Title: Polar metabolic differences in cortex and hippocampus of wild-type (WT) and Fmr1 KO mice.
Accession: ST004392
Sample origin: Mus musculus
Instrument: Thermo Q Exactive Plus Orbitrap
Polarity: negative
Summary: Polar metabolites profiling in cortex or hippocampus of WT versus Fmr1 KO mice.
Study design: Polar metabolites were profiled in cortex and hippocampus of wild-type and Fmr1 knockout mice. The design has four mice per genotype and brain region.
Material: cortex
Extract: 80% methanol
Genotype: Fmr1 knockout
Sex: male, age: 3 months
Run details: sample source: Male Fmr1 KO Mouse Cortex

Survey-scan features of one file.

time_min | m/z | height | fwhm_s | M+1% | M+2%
4.58 | 76.969 | 4.2e5 | 10 | - | -
4.60 | 102.055 | 5.9e5 | 33 | - | -
4.63 | 112.050 | 1.7e6 | 43 | - | -
4.65 | 76.969 | 4.2e5 | 10 | - | -
4.68 | 166.053 | 8.8e5 | 68 | - | -
4.70 | 94.979 | 1.1e6 | 10 | - | -
4.72 | 462.174 | 5.1e5 | 14 | 20 | -
4.84 | 166.017 | 8.3e6 | 22 | 4 | 5
4.84 | 164.071 | 2.5e6 | 19 | 10 | -
4.84 | 89.023 | 1.8e6 | 147 | - | -
4.84 | 279.039 | 4.7e5 | 23 | - | -
4.85 | 410.088 | 4.0e5 | 19 | - | -
4.87 | 265.044 | 3.7e5 | 26 | - | -
4.92 | 111.019 | 8.4e6 | 25 | 5 | -
4.92 | 243.062 | 1.9e6 | 22 | - | -
4.92 | 181.050 | 1.8e6 | 22 | 10 | -
4.92 | 487.132 | 7.7e5 | 17 | - | -
4.92 | 495.118 | 5.1e5 | 18 | - | -
4.92 | 425.121 | 3.8e5 | 16 | 21 | 5
4.97 | 106.040 | 2.3e6 | 29 | - | -
4.97 | 132.056 | 5.2e5 | 9 | - | -
4.97 | 109.040 | 5.1e5 | 13 | - | -
4.97 | 145.051 | 3.6e5 | 13 | - | -
4.99 | 102.055 | 6.6e5 | 4 | - | -
4.99 | 76.969 | 4.2e5 | 10 | - | -
5.01 | 178.017 | 1.9e7 | 23 | 6 | 5
5.06 | 89.023 | 3.4e7 | 7 | - | -
5.06 | 94.979 | 1.2e6 | 20 | - | -
5.13 | 166.053 | 8.2e5 | 57 | - | -
5.13 | 76.969 | 4.3e5 | 6 | - | -
5.16 | 112.050 | 1.0e6 | 10 | - | -
5.16 | 341.080 | 9.4e5 | 15 | 14 | 3
5.16 | 364.107 | 3.9e5 | 3 | - | -
5.16 | 306.058 | 3.8e5 | 3 | - | -
5.18 | 89.023 | 6.2e7 | 9 | - | -
5.23 | 189.057 | 1.1e6 | 17 | - | -
5.23 | 157.012 | 5.6e5 | 19 | - | -
5.25 | 135.030 | 7.7e6 | 19 | 5 | -
5.25 | 92.024 | 5.8e5 | 19 | - | -
5.25 | 160.061 | 5.6e5 | 29 | 7 | -
5.25 | 83.024 | 4.9e5 | 6 | - | -
5.25 | 146.081 | 4.0e5 | 17 | 9 | -
5.26 | 293.052 | 6.4e5 | 13 | 13 | -
5.30 | 89.023 | 8.8e7 | 6 | 0 | -
5.32 | 106.040 | 4.9e6 | 11 | 6 | -
5.32 | 107.035 | 1.4e6 | 13 | - | -
5.32 | 109.040 | 9.4e5 | 10 | - | -
5.32 | 132.056 | 8.6e5 | 14 | - | -
5.32 | 145.051 | 7.5e5 | 11 | - | -
5.32 | 148.051 | 3.6e5 | 13 | - | -
5.32 | 121.051 | 3.5e5 | 13 | - | -
5.32 | 105.045 | 3.4e5 | 9 | - | -
5.32 | 134.035 | 3.4e5 | 13 | 11 | -
5.35 | 89.023 | 1.2e8 | 9 | - | -
5.35 | 270.976 | 9.1e5 | 20 | - | -
5.35 | 102.055 | 5.9e5 | 13 | - | -
5.35 | 221.012 | 4.0e5 | 19 | - | -
5.37 | 94.979 | 1.3e6 | 16 | - | -
5.37 | 93.033 | 1.3e6 | 6 | - | -
5.37 | 91.027 | 9.1e5 | 21 | 6 | -
5.37 | 76.969 | 5.0e5 | 16 | - | -
5.37 | 131.035 | 3.8e5 | 13 | - | -
5.40 | 187.041 | 3.3e7 | 19 | 7 | 1
5.40 | 186.045 | 8.3e6 | 19 | 2 | 27
5.40 | 130.086 | 2.9e6 | 37 | 7 | -
5.40 | 89.020 | 8.8e5 | 10 | - | -
5.40 | 112.050 | 8.5e5 | 10 | - | -
5.40 | 89.050 | 3.4e5 | 16 | - | -
5.42 | 90.026 | 4.4e6 | 21 | - | -
5.42 | 87.008 | 5.8e5 | 24 | - | -
5.44 | 288.986 | 4.9e5 | 20 | - | -
5.44 | 102.055 | 4.8e5 | 6 | - | -
5.47 | 89.023 | 1.3e8 | 9 | 0 | -
5.51 | 94.979 | 1.5e6 | 6 | - | -
5.59 | 89.023 | 5.8e7 | 7 | - | -
5.59 | 76.969 | 5.0e5 | 4 | - | -
5.63 | 217.083 | 7.6e5 | 27 | 9 | -
5.66 | 76.969 | 5.1e5 | 7 | - | -
5.73 | 169.017 | 9.3e5 | 19 | - | -
5.73 | 90.026 | 6.0e5 | 27 | - | -
5.73 | 132.056 | 4.6e5 | 22 | - | -
5.75 | 267.074 | 2.6e7 | 23 | 11 | 1
5.75 | 106.040 | 1.7e6 | 20 | 6 | -
5.75 | 107.035 | 6.2e5 | 22 | - | -
5.75 | 289.056 | 4.2e5 | 33 | - | -
5.75 | 268.071 | 3.4e5 | 22 | - | -
5.76 | 535.155 | 1.4e6 | 19 | 22 | 4
5.78 | 76.969 | 5.5e5 | 6 | - | -
5.78 | 330.069 | 4.2e5 | 17 | - | -
5.80 | 89.023 | 1.7e7 | 12 | - | -
5.80 | 112.050 | 1.1e6 | 17 | - | -
5.80 | 102.055 | 6.6e5 | 26 | - | -
5.83 | 128.034 | 7.2e6 | 29 | 6 | -
5.83 | 557.137 | 6.7e5 | 23 | - | -
5.83 | 543.141 | 3.6e5 | 22 | 23 | -
5.87 | 148.043 | 7.3e5 | 19 | - | -
5.90 | 111.019 | 4.5e5 | 22 | 5 | -
5.90 | 155.009 | 3.8e5 | 20 | - | -
5.95 | 203.082 | 2.1e6 | 19 | 12 | -
5.99 | 187.072 | 2.6e6 | 24 | 8 | -
5.99 | 177.033 | 1.4e6 | 26 | 6 | 5
5.99 | 166.053 | 6.5e5 | 20 | - | -
6.04 | 199.072 | 1.1e6 | 23 | 9 | -
6.07 | 89.023 | 1.1e7 | 17 | - | -
6.09 | 146.045 | 1.9e6 | 23 | 6 | -
6.11 | 126.986 | 5.1e5 | 7 | - | -
6.21 | 93.033 | 1.4e6 | 153 | - | -
6.23 | 112.050 | 1.1e6 | 10 | - | -
6.23 | 76.969 | 8.7e5 | 23 | - | -
6.23 | 119.034 | 7.6e5 | 20 | 4 | 29
6.26 | 89.023 | 1.0e7 | 9 | - | -
6.26 | 242.078 | 1.6e6 | 18 | 11 | 1
6.26 | 189.040 | 1.4e6 | 23 | 9 | -
6.26 | 102.055 | 6.9e5 | 7 | - | -
6.26 | 129.018 | 5.8e5 | 30 | - | -
6.26 | 317.019 | 3.5e5 | 19 | 9 | 5
6.28 | 185.021 | 4.8e6 | 32 | 4 | 1
6.28 | 79.956 | 5.0e5 | 20 | - | -
6.28 | 109.040 | 3.9e5 | 19 | - | -
6.31 | 124.990 | 2.2e7 | 22 | 2 | 5
6.31 | 272.972 | 3.5e5 | 13 | - | -
6.33 | 94.979 | 3.2e6 | 61 | - | -
6.33 | 106.980 | 4.3e5 | 14 | - | -
6.40 | 163.060 | 6.4e5 | 19 | - | -
6.45 | 112.050 | 9.1e5 | 4 | - | -
6.45 | 107.035 | 6.3e5 | 9 | - | -
6.45 | 222.098 | 3.4e5 | 28 | - | -
6.48 | 89.023 | 7.6e6 | 7 | - | -
6.50 | 243.062 | 1.1e6 | 17 | 10 | -
6.50 | 166.053 | 7.6e5 | 61 | - | -
6.60 | 89.023 | 8.2e6 | 9 | - | -
6.60 | 112.050 | 1.0e6 | 9 | - | -
6.62 | 116.071 | 1.6e6 | 19 | 5 | -
6.64 | 151.025 | 7.8e6 | 19 | 6 | -
6.64 | 173.056 | 6.3e5 | 16 | 8 | -
6.69 | 89.023 | 7.5e6 | 7 | - | -
6.79 | 89.023 | 7.2e6 | 7 | - | -
6.81 | 283.088 | 4.2e5 | 19 | 12 | -
6.81 | 142.998 | 3.7e5 | 6 | - | -
6.84 | 129.018 | 1.6e6 | 49 | 6 | -
6.84 | 191.019 | 1.1e6 | 36 | - | -
6.84 | 112.050 | 1.0e6 | 10 | - | -
6.84 | 106.040 | 8.4e5 | 9 | - | -
6.86 | 282.085 | 3.7e6 | 19 | - | -
6.86 | 114.055 | 1.3e6 | 19 | - | -
6.89 | 142.998 | 4.1e5 | 4 | - | -
6.93 | 112.050 | 1.1e6 | 6 | - | -
6.96 | 142.998 | 5.3e5 | 4 | - | -
7.01 | 94.979 | 2.4e6 | 9 | - | -
7.01 | 172.957 | 7.4e5 | 69 | - | -
7.03 | 180.066 | 4.1e6 | 17 | 10 | 1
7.03 | 154.946 | 3.9e5 | 61 | - | -
7.03 | 202.048 | 3.6e5 | 19 | 12 | -
7.05 | 76.969 | 9.6e5 | 81 | - | -
7.05 | 212.023 | 3.9e5 | 16 | 7 | -
7.08 | 151.060 | 5.4e5 | 17 | 6 | -
7.15 | 89.023 | 8.0e6 | 9 | - | -
7.15 | 94.979 | 2.5e6 | 11 | - | -
7.15 | 112.050 | 1.1e6 | 10 | - | -
7.17 | 106.040 | 1.1e6 | 6 | - | -
7.17 | 101.023 | 5.4e5 | 17 | - | -
7.17 | 107.035 | 4.0e5 | 6 | - | -
7.20 | 166.053 | 5.8e5 | 22 | - | -
7.22 | 383.114 | 4.3e5 | 14 | - | -
7.24 | 173.092 | 8.2e5 | 14 | 9 | -
7.27 | 94.979 | 2.4e6 | 9 | - | -
7.27 | 107.035 | 4.8e5 | 6 | - | -
7.32 | 89.023 | 6.5e6 | 12 | - | -
7.32 | 112.050 | 9.6e5 | 11 | - | -
7.34 | 327.057 | 3.5e5 | 16 | 15 | 4
7.36 | 135.029 | 1.1e7 | 19 | 4 | 1
7.39 | 287.052 | 8.6e5 | 17 | 12 | -
7.39 | 111.019 | 7.1e5 | 17 | 4 | -
7.41 | 572.081 | 2.2e6 | 22 | 19 | 4
7.44 | 112.050 | 1.0e6 | 6 | - | -
7.44 | 102.055 | 7.8e5 | 74 | 5 | -
7.49 | 96.968 | 6.8e5 | 12 | - | -
7.51 | 245.043 | 6.3e6 | 16 | 7 | 2
7.53 | 167.020 | 6.5e5 | 15 | - | -
7.56 | 211.001 | 5.6e5 | 15 | 7 | -
7.58 | 89.023 | 5.1e6 | 6 | - | -
7.58 | 199.001 | 9.2e5 | 16 | 5 | -
7.58 | 96.968 | 8.9e5 | 12 | - | -
7.58 | 166.974 | 6.0e5 | 16 | - | -
7.61 | 173.008 | 2.4e6 | 54 | 6 | -
7.61 | 142.998 | 4.2e5 | 7 | - | -
7.68 | 89.023 | 5.9e6 | 6 | - | -
7.68 | 87.007 | 3.7e5 | 15 | 5 | -
7.70 | 181.071 | 1.1e6 | 17 | 7 | -
7.73 | 360.087 | 1.3e6 | 19 | 13 | 5
7.75 | 102.055 | 6.9e5 | 10 | - | -
7.78 | 87.007 | 5.9e5 | 6 | - | -
7.78 | 189.087 | 3.8e5 | 16 | 11 | -
7.78 | 378.098 | 6.4e5 | 20 | - | -
7.80 | 664.118 | 4.1e6 | 20 | 25 | 6
7.80 | 290.088 | 6.7e5 | 14 | 12 | 2
7.80 | 331.555 | 4.4e5 | 22 | - | -
7.82 | 145.013 | 6.4e5 | 9 | 6 | -
7.82 | 217.048 | 4.7e5 | 13 | 8 | 37
7.85 | 226.996 | 5.4e6 | 29 | 7 | 34
